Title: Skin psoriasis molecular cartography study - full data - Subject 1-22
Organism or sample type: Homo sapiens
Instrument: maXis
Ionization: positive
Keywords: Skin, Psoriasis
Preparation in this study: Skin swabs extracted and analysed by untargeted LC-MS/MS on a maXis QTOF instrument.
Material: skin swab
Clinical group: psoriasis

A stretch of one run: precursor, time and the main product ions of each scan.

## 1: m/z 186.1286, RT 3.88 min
93.036,73 | 95.014,65 | 96.018,45 | 97.043,43 | 99.069,65 | 122.072,55 | 125.095,48 | 127.091,68 | 128.950,47 | 145.102,142 | 146.107,62 | 163.114,999 | 163.946,78 | 164.119,105 | 164.930,23 | 181.125,290 | 182.121,38 | 186.130,976

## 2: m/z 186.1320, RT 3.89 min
78.004,21 | 87.025,54 | 121.068,28 | 127.089,56 | 145.105,130 | 156.062,54 | 163.116,999 | 164.117,88 | 170.859,34 | 181.091,37 | 181.128,194 | 181.943,52 | 186.132,553

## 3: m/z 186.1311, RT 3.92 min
75.028,40 | 95.012,26 | 99.059,47 | 115.056,40 | 127.092,73 | 145.105,114 | 163.113,999 | 164.114,43 | 165.122,50 | 177.025,57 | 181.125,219 | 182.126,35 | 186.131,514

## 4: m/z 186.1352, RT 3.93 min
97.994,39 | 99.061,84 | 123.118,60 | 127.089,41 | 140.074,59 | 145.105,187 | 147.087,67 | 161.979,39 | 163.115,999 | 164.120,49 | 181.124,181 | 182.132,80 | 186.131,741

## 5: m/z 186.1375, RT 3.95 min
79.020,46 | 83.087,48 | 95.017,75 | 97.047,55 | 121.066,64 | 127.090,66 | 145.106,43 | 146.076,21 | 147.107,25 | 157.055,50 | 163.115,999 | 164.115,139 | 167.146,52 | 181.127,419 | 181.955,63

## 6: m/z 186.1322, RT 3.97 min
99.061,65 | 103.057,42 | 127.097,33 | 128.089,42 | 144.086,29 | 145.104,77 | 162.006,33 | 163.114,999 | 164.112,57 | 167.075,26 | 181.127,213 | 182.127,31 | 186.131,474

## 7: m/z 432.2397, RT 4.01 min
103.124,82 | 163.036,81 | 185.094,31 | 189.055,71 | 193.121,72 | 201.095,42 | 208.131,38 | 224.135,50 | 225.077,77 | 234.122,52 | 238.054,62 | 238.093,61 | 240.105,115 | 241.110,113 | 242.126,52 | 243.037,145 | 247.141,66 | 254.122,52 | 258.109,61 | 275.020,47 | 286.103,62 | 293.215,66 | 294.211,48 | 295.042,41 | 304.128,43 | 305.032,88 | 311.221,50 | 312.216,41 | 319.139,74 | 363.206,50 | 368.228,74 | 396.230,57 | 413.163,51 | 414.233,169 | 415.228,35 | 432.239,999

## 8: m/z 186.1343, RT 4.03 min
79.022,41 | 107.052,62 | 107.085,39 | 127.090,179 | 129.071,29 | 145.100,84 | 163.115,999 | 164.115,33 | 181.124,369 | 181.952,55 | 182.135,68 | 186.131,750

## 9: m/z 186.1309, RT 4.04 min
93.039,61 | 95.014,67 | 97.061,38 | 112.953,56 | 117.073,92 | 145.104,135 | 146.100,39 | 163.115,876 | 164.118,90 | 165.106,40 | 170.090,51 | 181.077,39 | 181.124,459 | 181.923,31 | 182.132,49 | 183.132,37 | 186.130,999

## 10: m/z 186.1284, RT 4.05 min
103.060,58 | 127.093,287 | 128.094,36 | 145.105,160 | 162.096,60 | 163.115,999 | 164.116,128 | 181.128,393 | 182.128,45 | 186.131,880

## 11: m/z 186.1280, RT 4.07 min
77.005,21 | 93.036,39 | 99.059,32 | 120.055,31 | 121.067,37 | 127.096,111 | 128.098,23 | 145.099,29 | 145.933,28 | 162.103,29 | 163.115,999 | 164.120,63 | 181.127,191 | 182.125,42

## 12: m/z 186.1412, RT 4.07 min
99.058,36 | 100.058,28 | 118.982,42 | 121.068,43 | 127.091,134 | 135.081,47 | 145.105,126 | 146.103,39 | 163.114,999 | 163.976,39 | 164.120,52 | 167.998,30 | 181.124,437 | 181.953,30 | 182.128,61

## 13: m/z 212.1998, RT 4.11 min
116.002,531 | 155.144,797 | 162.011,687 | 168.110,500 | 193.131,609 | 209.006,999

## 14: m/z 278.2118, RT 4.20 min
91.054,213 | 105.069,182 | 117.069,83 | 178.078,68 | 179.088,75 | 191.087,340 | 192.089,65 | 193.102,39 | 203.086,54 | 204.093,68 | 205.101,161 | 218.108,172 | 219.113,64 | 233.134,999 | 234.136,150

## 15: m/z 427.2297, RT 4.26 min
115.074,30 | 125.063,70 | 143.092,93 | 155.075,93 | 187.118,75 | 191.107,75 | 211.096,205 | 239.129,45 | 246.123,63 | 249.142,65 | 279.059,38 | 280.137,68 | 313.172,80 | 329.058,77 | 338.266,63 | 349.954,87 | 361.269,92 | 387.212,87 | 393.134,45 | 393.231,45 | 393.269,57 | 403.057,68 | 427.233,999

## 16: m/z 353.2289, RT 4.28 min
186.069,41 | 271.064,55 | 273.143,36 | 315.164,36 | 331.035,46 | 351.214,104 | 353.228,999

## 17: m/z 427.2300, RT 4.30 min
151.078,70 | 152.086,51 | 165.095,84 | 167.128,29 | 179.109,80 | 183.104,23 | 185.086,102 | 193.073,74 | 249.145,86 | 320.300,67 | 331.044,70 | 355.085,55 | 369.145,84 | 373.187,52 | 390.234,42 | 391.240,61 | 401.091,51 | 411.226,73 | 421.768,30 | 425.280,106 | 427.232,999

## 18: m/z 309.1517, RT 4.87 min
107.051,68 | 109.098,75 | 119.088,75 | 121.016,63 | 129.068,49 | 131.081,55 | 137.056,42 | 143.045,63 | 143.087,87 | 147.040,67 | 154.060,75 | 162.071,68 | 175.110,47 | 179.085,122 | 191.087,55 | 201.098,70 | 207.113,100 | 219.072,59 | 235.074,163 | 249.046,55 | 257.186,67 | 267.101,110 | 273.180,51 | 280.984,75 | 286.103,37 | 309.150,999

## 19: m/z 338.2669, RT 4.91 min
133.099,75 | 230.034,52 | 260.057,101 | 269.153,63 | 279.064,116 | 282.140,97 | 301.143,69 | 321.239,153 | 338.264,999

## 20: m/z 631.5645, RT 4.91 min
93.056,87 | 96.086,59 | 214.227,79 | 227.122,84 | 244.045,80 | 248.180,59 | 249.246,107 | 250.255,92 | 263.252,80 | 278.254,182 | 280.260,535 | 281.269,62 | 298.204,118 | 298.273,297 | 301.207,48 | 316.285,999 | 317.293,220 | 318.284,162 | 338.263,46 | 339.256,67 | 349.216,74 | 361.210,52 | 363.218,67 | 375.104,46 | 414.296,30 | 418.222,31 | 435.334,54 | 469.149,52 | 501.335,79 | 565.309,61 | 582.038,51 | 595.387,59 | 628.274,52

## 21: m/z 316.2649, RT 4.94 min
95.083,21 | 197.191,75 | 214.218,29 | 250.251,166 | 251.254,46 | 260.235,25 | 262.256,40 | 268.266,33 | 278.255,46 | 280.263,999 | 281.266,232 | 282.267,24 | 298.273,320 | 299.278,89

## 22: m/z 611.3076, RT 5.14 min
133.086,67 | 209.046,67 | 211.088,86 | 213.112,79 | 239.961,59 | 269.179,74 | 277.062,97 | 296.871,89 | 349.165,39 | 351.035,45 | 388.293,50 | 423.128,35 | 423.195,133 | 424.197,84 | 425.203,86 | 437.222,54 | 577.378,52 | 595.295,54 | 597.326,40 | 603.148,92 | 608.213,97 | 608.350,91 | 611.304,999

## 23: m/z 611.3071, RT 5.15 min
126.059,17 | 175.137,27 | 225.076,59 | 273.069,72 | 299.102,47 | 299.281,54 | 309.170,51 | 310.977,39 | 319.054,57 | 322.231,31 | 329.222,34 | 330.294,35 | 365.312,40 | 403.219,31 | 406.208,17 | 421.231,39 | 423.192,151 | 423.226,44 | 424.190,69 | 437.217,79 | 442.217,23 | 486.150,34 | 500.091,45 | 563.361,51 | 575.231,44 | 589.231,48 | 593.292,39 | 608.242,32 | 609.329,49 | 609.379,57 | 611.299,999

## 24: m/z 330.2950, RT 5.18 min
84.079,138 | 109.104,86 | 121.097,91 | 123.111,50 | 159.015,84 | 163.027,104 | 207.120,131 | 239.154,114 | 249.067,82 | 249.271,49 | 264.271,410 | 265.263,54 | 266.290,144 | 276.270,84 | 290.964,72 | 294.279,999 | 295.283,596 | 295.356,35 | 312.224,112 | 312.292,408 | 313.232,118 | 313.307,86

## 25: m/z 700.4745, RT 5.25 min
107.085,27 | 112.047,32 | 119.063,34 | 164.099,38 | 179.118,20 | 187.083,34 | 195.101,30 | 238.242,34 | 241.276,25 | 249.905,31 | 268.266,999 | 269.264,58 | 270.257,29 | 286.134,25 | 286.276,496 | 287.274,106 | 288.285,36 | 321.931,28 | 359.200,24 | 438.182,30 | 509.148,28 | 510.335,22 | 512.263,21 | 551.266,22 | 554.190,28 | 644.017,38 | 697.439,23 | 698.440,42

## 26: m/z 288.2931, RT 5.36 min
111.112,31 | 186.984,111 | 189.115,76 | 218.864,66 | 223.097,109 | 240.266,148 | 241.269,103 | 248.145,95 | 254.036,105 | 254.264,93 | 259.994,64 | 268.217,72 | 269.267,120 | 270.280,373 | 271.287,272 | 272.284,68 | 288.291,999

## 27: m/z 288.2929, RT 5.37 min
83.081,145 | 198.217,120 | 213.126,196 | 248.143,126 | 268.260,131 | 270.279,294 | 271.277,123 | 288.293,999

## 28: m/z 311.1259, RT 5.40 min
84.045,110 | 133.067,93 | 135.112,90 | 142.939,44 | 193.139,149 | 195.137,87 | 252.236,119 | 263.095,58 | 263.273,71 | 268.262,44 | 275.125,87 | 282.884,61 | 295.284,73 | 309.167,54 | 311.125,999

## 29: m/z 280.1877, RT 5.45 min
167.035,83 | 280.190,999

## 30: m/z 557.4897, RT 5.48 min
83.048,23 | 211.199,23 | 245.155,27 | 252.268,65 | 253.273,52 | 259.138,27 | 262.250,30 | 264.276,77 | 266.255,23 | 282.278,999 | 283.286,160 | 300.289,580 | 301.293,227 | 302.171,157 | 302.289,32 | 303.177,27

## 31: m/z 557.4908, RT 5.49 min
184.205,47 | 199.137,43 | 223.059,31 | 227.128,41 | 229.124,21 | 235.123,43 | 239.179,39 | 250.918,47 | 252.268,40 | 256.288,21 | 264.267,84 | 265.275,62 | 279.231,41 | 282.279,999 | 283.287,200 | 284.287,62 | 300.290,911 | 301.291,129 | 302.170,251 | 302.303,50 | 311.200,33 | 353.223,38 | 361.229,44 | 373.237,65 | 421.185,36 | 464.299,42 | 503.264,34 | 511.326,52 | 513.931,25 | 519.330,28 | 524.359,39 | 554.768,43 | 555.369,27

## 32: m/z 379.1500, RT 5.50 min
199.056,43 | 200.950,62 | 223.129,89 | 227.102,68 | 240.090,80 | 280.187,91 | 281.184,68 | 288.176,39 | 314.168,151 | 317.137,54 | 332.182,80 | 357.193,118 | 377.143,74 | 377.190,116 | 377.276,83 | 379.153,999

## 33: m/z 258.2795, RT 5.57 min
183.176,63 | 207.065,45 | 258.282,999

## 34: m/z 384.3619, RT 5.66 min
161.098,55 | 177.017,73 | 215.054,35 | 227.055,62 | 237.124,44 | 281.303,63 | 282.277,999 | 282.896,21 | 283.290,112 | 284.286,39 | 299.310,67 | 360.236,49 | 364.206,73 | 366.355,41 | 367.339,69 | 384.359,819

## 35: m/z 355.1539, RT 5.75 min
83.087,112 | 95.014,158 | 114.135,154 | 161.103,116 | 185.022,118 | 195.119,100 | 210.079,94 | 212.038,96 | 246.234,106 | 253.232,92 | 264.246,108 | 282.275,108 | 294.157,76 | 295.164,102 | 313.289,152 | 331.195,197 | 331.309,102 | 332.207,64 | 335.184,40 | 353.136,68 | 353.182,40 | 353.239,60 | 353.293,106 | 355.151,999

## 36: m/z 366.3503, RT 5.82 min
85.079,94 | 185.027,83 | 195.103,36 | 247.237,79 | 257.083,27 | 261.031,21 | 282.277,272 | 283.281,76 | 283.306,68 | 284.185,14 | 312.029,33 | 364.255,31 | 366.345,999

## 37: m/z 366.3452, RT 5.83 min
85.073,104 | 206.122,81 | 282.286,232 | 283.289,65 | 298.202,128 | 366.346,999

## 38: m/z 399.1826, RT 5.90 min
296.295,999 | 297.300,191

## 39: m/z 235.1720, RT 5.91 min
86.096,194 | 177.110,69 | 179.099,26 | 235.176,999

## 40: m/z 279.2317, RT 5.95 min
93.067,196 | 95.086,323 | 107.088,92 | 109.088,66 | 109.098,89 | 123.114,177 | 124.121,111 | 125.134,68 | 135.108,50 | 147.108,59 | 164.207,14 | 173.128,81 | 175.150,68 | 177.131,53 | 181.120,54 | 181.161,61 | 195.141,66 | 196.141,57 | 200.158,65 | 209.152,104 | 210.153,96 | 212.998,84 | 213.139,38 | 219.190,106 | 220.024,43 | 223.789,16 | 243.212,104 | 261.227,86 | 273.161,71 | 279.234,999
